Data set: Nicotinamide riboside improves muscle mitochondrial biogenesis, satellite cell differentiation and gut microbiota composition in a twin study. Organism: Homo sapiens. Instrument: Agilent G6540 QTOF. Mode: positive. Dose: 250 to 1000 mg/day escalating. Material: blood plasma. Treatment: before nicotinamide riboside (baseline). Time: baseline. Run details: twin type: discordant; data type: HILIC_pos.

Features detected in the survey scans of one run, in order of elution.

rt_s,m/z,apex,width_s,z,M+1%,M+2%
539,369.382,4.2e2,14,-,-,-
540,428.337,5.5e2,32,-,-,-
540,171.149,4.2e2,5,-,-,-
540,350.326,7.7e2,11,-,-,-
541,123.055,4.6e2,14,-,-,-
541,393.289,4.1e2,21,-,-,-
541,214.916,3.8e2,8,-,-,-
541,203.065,3.7e2,9,-,-,-
542,340.352,4.5e2,17,-,-,-
543,218.983,8.6e2,27,-,-,-
543,158.963,3.9e2,7,-,-,-
544,408.368,8.5e2,16,-,-,-
544,135.055,5.1e2,6,-,-,-
544,413.265,5.0e2,22,-,-,-
544,325.201,4.9e2,15,-,-,-
544,113.132,4.2e2,7,-,-,-
544,336.322,6.7e2,31,-,-,-
544,308.293,4.6e2,11,-,-,-
545,212.144,5.6e2,7,-,-,-
545,162.126,3.7e2,5,-,-,-
546,227.155,5.4e2,6,-,-,-
546,90.935,4.5e2,16,-,-,-
546,139.049,4.5e2,40,-,-,-
546,165.111,6.7e2,6,-,-,-
546,145.076,4.4e2,4,-,-,-
547,136.931,7.1e2,9,-,-,-
547,439.382,5.7e2,6,-,-,-
547,112.039,4.5e2,7,-,-,-
547,242.222,3.7e2,4,-,-,-
547,394.349,9.5e2,5,-,-,-
547,225.130,7.0e2,14,-,-,-
547,203.062,6.6e2,5,-,-,-
547,235.093,4.0e2,3,-,-,-
548,199.136,7.5e2,10,-,-,-
548,350.325,7.2e2,6,-,-,-
548,137.070,6.0e2,10,-,-,-
549,394.164,9.4e2,18,-,-,-
549,244.190,8.3e2,5,-,-,-
549,540.448,6.3e2,7,-,-,-
549,614.483,5.9e2,14,-,-,-
549,468.388,5.2e2,41,-,-,-
550,538.537,4.2e2,27,-,-,-
551,284.294,5.4e2,11,-,-,-
551,339.903,4.9e2,10,-,-,-
551,239.081,4.3e2,20,-,-,-
551,364.339,4.0e2,37,-,-,-
551,142.947,3.8e2,5,-,-,-
551,419.313,3.7e2,12,-,-,-
551,235.092,6.2e2,4,-,-,-
552,675.675,6.4e2,49,-,-,-
552,150.112,4.0e2,23,-,-,-
553,380.333,5.0e2,6,-,-,-
554,195.185,6.0e2,14,-,-,-
554,316.320,4.6e2,13,-,-,-
554,658.509,4.0e2,12,-,-,-
554,237.235,6.3e2,6,-,-,-
554,308.299,4.3e2,5,-,-,-
555,123.084,8.1e2,16,-,-,-
555,394.353,1.2e3,13,-,-,-
556,199.130,7.8e2,7,-,-,-
556,124.039,4.4e2,23,-,-,-
557,276.196,1.0e3,84,-,-,-
557,193.142,6.8e2,13,-,-,-
557,273.254,4.2e2,28,-,-,-
558,212.142,5.6e2,6,-,-,-
558,428.334,4.4e2,5,-,-,-
559,336.324,6.7e2,23,-,-,-
559,237.233,5.7e2,10,-,-,-
559,512.418,4.8e2,5,-,-,-
560,312.362,7.7e2,3,-,-,-
560,279.160,6.9e2,8,-,-,-
560,614.491,3.9e2,5,-,-,-
561,112.039,5.9e2,9,-,-,-
561,308.293,4.1e2,9,-,-,-
562,132.101,9.9e2,10,-,-,-
562,227.175,6.8e2,13,-,-,-
562,182.137,4.4e2,9,-,-,-
562,114.065,4.3e2,6,-,-,-
562,255.944,4.1e2,13,-,-,-
562,429.403,3.8e2,7,-,-,-
562,103.050,5.1e2,39,-,-,-
562,136.931,4.8e2,10,-,-,-
564,165.113,4.7e2,15,-,-,-
565,182.985,1.2e3,43,-,-,-
565,664.457,7.2e2,38,-,-,-
565,350.321,5.1e2,4,-,-,-
566,157.170,5.1e2,4,-,-,-
566,419.316,4.3e2,7,-,-,-
566,272.236,4.2e2,12,-,-,-
566,372.349,3.7e2,9,-,-,-
566,239.150,6.8e2,9,-,-,-
566,212.146,5.9e2,6,-,-,-
566,171.150,3.7e2,6,-,-,-
567,145.984,6.6e2,10,-,-,-
568,234.954,4.0e2,4,-,-,-
568,709.514,3.8e2,15,-,-,-
568,111.056,5.9e2,6,-,-,-
568,114.091,4.9e2,2,-,-,-
568,177.956,4.0e2,9,-,-,-
569,312.363,6.2e2,7,-,-,-
